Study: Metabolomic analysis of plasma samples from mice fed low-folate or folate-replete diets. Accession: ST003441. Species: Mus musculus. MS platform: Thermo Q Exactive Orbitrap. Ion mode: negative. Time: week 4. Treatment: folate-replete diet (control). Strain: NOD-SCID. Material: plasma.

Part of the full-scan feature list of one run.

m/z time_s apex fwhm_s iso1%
493.786 1105 4.2e4 18 -
116.963 1105 3.9e4 18 -
572.728 1105 3.9e4 22 -
325.852 1105 3.7e4 16 -
349.870 1105 3.6e4 14 -
202.941 1105 3.6e4 20 -
222.924 1106 4.0e5 16 -
382.819 1106 4.0e5 21 5
194.908 1106 2.2e5 14 -
320.844 1106 1.2e5 13 -
466.763 1106 8.7e4 17 -
368.843 1106 7.8e4 18 -
506.755 1106 6.2e4 18 -
610.724 1106 5.4e4 21 -
116.955 1106 4.6e4 10 -
309.878 1106 4.1e4 12 -
98.949 1106 3.8e4 13 -
322.842 1106 3.6e4 12 -
156.914 1107 1.3e5 13 -
97.984 1107 1.2e5 16 -
692.671 1107 6.5e4 22 -
118.964 1107 5.4e4 18 -
830.583 1107 4.4e4 17 -
161.960 1107 4.3e4 8 -
522.729 1107 4.1e4 18 -
498.710 1107 3.9e4 12 -
259.879 1107 3.8e4 12 -
218.914 1107 3.5e4 13 -
358.800 1109 4.2e5 14 4
76.970 1109 3.6e5 79 -
480.739 1109 1.7e5 18 -
336.818 1109 1.3e5 11 -
400.791 1109 1.0e5 14 -
586.704 1109 9.6e4 21 -
243.906 1109 6.6e4 13 -
141.974 1109 5.5e4 17 -
376.772 1109 5.2e4 13 -
416.765 1109 5.2e4 14 -
430.741 1109 4.4e4 10 -
254.872 1109 4.3e4 11 -
724.618 1109 4.3e4 13 -
118.958 1110 4.7e5 19 -
292.828 1110 3.5e5 12 -
398.793 1110 3.0e5 18 -
464.765 1110 2.5e5 22 9
216.916 1110 2.0e5 13 -
74.968 1110 1.6e5 17 -
414.767 1110 1.6e5 14 -
172.926 1110 1.6e5 14 -
374.774 1110 1.4e5 12 -
200.904 1110 1.1e5 13 -
496.712 1110 1.0e5 12 -
520.731 1110 9.9e4 18 -
294.826 1110 9.7e4 12 -
482.736 1110 7.4e4 16 -
708.644 1110 5.5e4 18 -
626.698 1110 5.0e4 19 -
224.923 1110 4.5e4 16 -
210.882 1110 3.5e4 11 -
240.858 1110 3.4e4 12 -
602.678 1111 6.2e4 17 -
536.704 1111 5.3e4 16 -
618.653 1111 4.1e4 12 -
517.746 1111 3.6e4 11 -
846.558 1111 3.6e4 16 -
588.702 1111 3.5e4 19 -
116.956 1112 3.8e4 7 -
172.918 1113 4.3e4 24 -
125.900 1116 1.2e5 34 -
154.063 1116 4.2e4 52 -
116.929 1117 3.7e4 16 -
94.993 1128 2.4e5 47 -
94.993 1135 2.4e5 9 -
121.030 1137 2.3e5 16 -
158.909 1140 4.7e4 38 -
114.936 1143 4.7e4 13 -
116.960 1144 2.6e5 15 -
125.900 1145 7.8e4 15 -
238.889 1148 3.3e4 45 -
100.986 1161 1.9e5 9 -
139.007 1161 1.3e5 55 -
125.900 1162 7.1e4 10 -
80.965 1167 2.1e5 30 -
121.030 1168 2.2e5 13 -
125.900 1171 7.4e4 12 -
114.936 1172 5.2e4 21 -
121.030 1186 2.3e5 6 -
94.993 1193 3.3e5 40 -
114.936 1196 4.2e4 17 -
